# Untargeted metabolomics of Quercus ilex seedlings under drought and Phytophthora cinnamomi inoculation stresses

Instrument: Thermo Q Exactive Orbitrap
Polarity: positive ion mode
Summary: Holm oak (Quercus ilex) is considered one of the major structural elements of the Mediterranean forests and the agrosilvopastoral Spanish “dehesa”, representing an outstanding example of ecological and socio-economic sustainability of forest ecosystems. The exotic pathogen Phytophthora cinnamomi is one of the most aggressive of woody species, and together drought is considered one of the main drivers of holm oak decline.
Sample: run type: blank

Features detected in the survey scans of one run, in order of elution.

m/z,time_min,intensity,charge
71.9880,10.14,2.1e5,-
159.9669,10.14,1.9e5,-
269.2082,10.14,6.3e5,-
130.9650,10.14,5.6e5,-
165.9872,10.14,2.2e5,-
394.3285,10.15,1.7e6,1
311.2186,10.15,3.9e5,-
119.9818,10.15,3.1e5,-
281.0546,10.15,2.4e5,-
164.0419,10.15,2.1e5,-
355.2448,10.15,3.8e5,-
135.0801,10.15,2.0e5,-
155.1063,10.15,1.9e5,-
651.3282,10.16,7.0e5,1
311.2940,10.16,3.1e5,-
241.2158,10.16,2.2e5,-
430.3213,10.16,2.1e5,-
148.9972,10.16,2.0e5,-
333.2758,10.16,8.1e5,1
313.2732,10.16,5.3e5,-
512.4150,10.16,3.4e5,-
468.3887,10.16,3.3e5,-
125.0959,10.16,2.2e5,-
368.8916,10.16,2.2e5,-
180.0862,10.16,2.0e5,-
298.3464,10.17,4.7e5,-
299.2575,10.17,4.5e5,-
399.2711,10.17,3.9e5,-
338.2656,10.17,3.5e5,-
395.2759,10.17,3.0e5,-
253.2136,10.17,2.6e5,-
203.1832,10.17,2.2e5,-
174.0814,10.17,2.1e5,-
223.2050,10.17,2.0e5,-
317.1633,10.18,3.3e5,-
443.2972,10.18,2.9e5,-
136.9308,10.18,2.1e5,-
331.2085,10.18,2.1e5,-
301.1228,10.18,2.1e5,-
271.1576,10.18,4.3e5,-
349.2344,10.18,2.5e5,-
156.0417,10.18,2.0e5,-
284.3306,10.19,5.4e5,-
644.4935,10.19,2.0e5,-
148.9737,10.19,2.0e5,-
283.2239,10.20,6.1e5,-
267.1199,10.20,2.2e5,-
269.0970,10.20,2.1e5,-
120.1016,10.20,2.0e5,-
246.9886,10.20,2.0e5,-
369.3833,10.20,4.6e5,-
165.9876,10.20,2.2e5,-
386.2953,10.20,2.0e5,-
485.1118,10.21,1.2e6,1
269.2471,10.21,2.2e5,-
463.1300,10.21,3.5e5,-
255.2315,10.21,2.9e5,-
275.1977,10.21,2.4e5,-
177.0909,10.21,2.2e5,-
149.0168,10.22,9.7e5,-
327.2504,10.22,2.9e5,-
309.2397,10.23,6.3e5,-
486.3783,10.23,3.4e5,-
477.2241,10.23,3.3e5,-
556.4413,10.23,2.7e5,-
380.2454,10.23,2.7e5,-
133.0394,10.23,2.5e5,-
385.3781,10.23,2.0e5,-
331.2239,10.23,8.4e5,1
446.2844,10.23,3.3e5,-
371.2765,10.23,3.0e5,-
109.0628,10.23,2.2e5,-
235.2052,10.24,9.6e5,-
427.2448,10.24,5.0e5,-
428.3727,10.24,4.5e5,-
649.4490,10.24,3.2e5,-
436.3444,10.24,2.3e5,-
415.3026,10.24,2.0e5,-
265.2522,10.24,3.5e5,-
91.0526,10.24,3.0e5,-
97.0971,10.24,2.7e5,-
421.7935,10.24,2.5e5,-
383.2032,10.24,2.2e5,-
135.0802,10.25,5.3e5,-
345.2369,10.25,4.1e5,-
91.0543,10.25,2.6e5,-
223.1299,10.25,2.5e5,-
243.1062,10.25,2.2e5,-
119.0853,10.25,4.8e5,-
402.2584,10.25,3.5e5,-
116.9927,10.25,2.6e5,-
231.0837,10.25,2.4e5,-
293.1509,10.25,2.4e5,-
600.4674,10.25,2.0e5,-
375.2501,10.26,7.0e5,-
195.0654,10.26,3.8e5,-
167.9877,10.26,2.7e5,-
159.9670,10.26,2.5e5,-
165.9876,10.26,2.2e5,-
269.1356,10.26,2.2e5,-
474.3476,10.26,2.2e5,-
468.2972,10.26,2.1e5,-
307.2602,10.26,9.1e5,-
382.4400,10.26,3.1e5,-
201.0367,10.26,2.7e5,-
311.2189,10.26,2.3e5,-
237.0739,10.26,2.2e5,-
143.0677,10.26,2.1e5,-
192.9793,10.26,2.0e5,-
419.2758,10.27,5.5e5,-
171.1376,10.27,2.6e5,-
267.2679,10.27,2.6e5,-
355.2449,10.27,2.4e5,-
346.9571,10.27,2.4e5,-
138.0911,10.27,2.2e5,-
149.0070,10.27,8.3e5,-
425.1086,10.27,3.6e5,-
343.1876,10.27,2.7e5,-
368.8918,10.27,2.4e5,-
217.0318,10.27,2.1e5,-
150.0179,10.27,1.9e5,-
253.2133,10.28,6.3e5,-
399.2712,10.28,4.4e5,-
352.2457,10.28,3.3e5,-
463.3024,10.28,3.0e5,-
310.2001,10.28,2.1e5,-
304.9322,10.28,2.7e5,-
223.0936,10.28,2.3e5,-
107.0370,10.29,2.7e5,-
507.3285,10.29,2.7e5,-
146.9119,10.29,2.7e5,-
384.1929,10.29,1.7e6,1
223.0487,10.29,2.0e5,-
355.1520,10.30,4.3e5,-
250.0859,10.30,3.7e5,-
305.1568,10.30,2.6e5,-
799.4021,10.30,2.3e5,-
298.9149,10.30,2.2e5,-
116.9814,10.31,9.3e5,-
349.1808,10.31,5.9e5,-
372.1655,10.31,4.0e5,-
107.0701,10.31,3.8e5,-
171.0330,10.31,2.1e5,-
161.9692,10.31,2.0e5,-
130.9649,10.31,5.2e5,-
309.2762,10.31,2.9e5,-
262.9157,10.31,2.1e5,-
223.1300,10.31,2.0e5,-
331.2086,10.32,2.7e5,-
281.0545,10.32,2.0e5,-
263.1978,10.32,1.6e6,1
365.2657,10.32,1.3e6,1
293.2084,10.32,6.2e5,-
241.2158,10.32,2.7e5,-
85.0646,10.32,2.1e5,-
116.9900,10.33,9.5e5,-
151.0962,10.33,6.0e5,-
350.2659,10.33,3.9e5,-
133.0395,10.33,2.8e5,-
427.2449,10.33,2.8e5,-
270.9099,10.33,2.6e5,-
197.1144,10.33,2.5e5,-
193.0830,10.33,2.4e5,-
235.0096,10.33,2.3e5,-
554.8541,10.33,1.9e5,-
363.3098,10.33,9.2e5,-
336.3103,10.33,7.4e5,-
325.2344,10.33,6.9e5,-
259.2051,10.33,3.2e5,-
443.2975,10.33,3.1e5,-
487.3235,10.33,2.4e5,-
319.2838,10.33,2.4e5,-
380.3365,10.34,1.6e6,1
195.1225,10.34,5.9e5,-
665.3441,10.34,3.8e5,-
131.9951,10.34,2.7e5,-
164.1278,10.34,2.4e5,-
316.2116,10.34,2.0e5,-
405.3331,10.34,5.3e5,-
451.3623,10.34,4.9e5,-
380.2455,10.34,3.1e5,-
239.1484,10.34,3.0e5,-
89.1152,10.34,2.1e5,-
136.1119,10.34,2.1e5,-
556.4411,10.35,1.2e6,1
116.9822,10.35,8.5e5,-
407.3361,10.35,6.3e5,-
600.4669,10.35,5.8e5,1
367.2449,10.35,5.5e5,-
267.1711,10.35,3.0e5,-
327.2290,10.35,3.0e5,-
644.4935,10.35,3.0e5,-
315.1562,10.35,2.3e5,-
169.0465,10.35,2.3e5,-
174.0286,10.35,2.2e5,-
605.4226,10.35,1.1e6,1
323.2188,10.36,1.0e6,-
116.9817,10.36,9.5e5,-
322.2430,10.36,2.5e5,-
383.2033,10.36,2.2e5,-
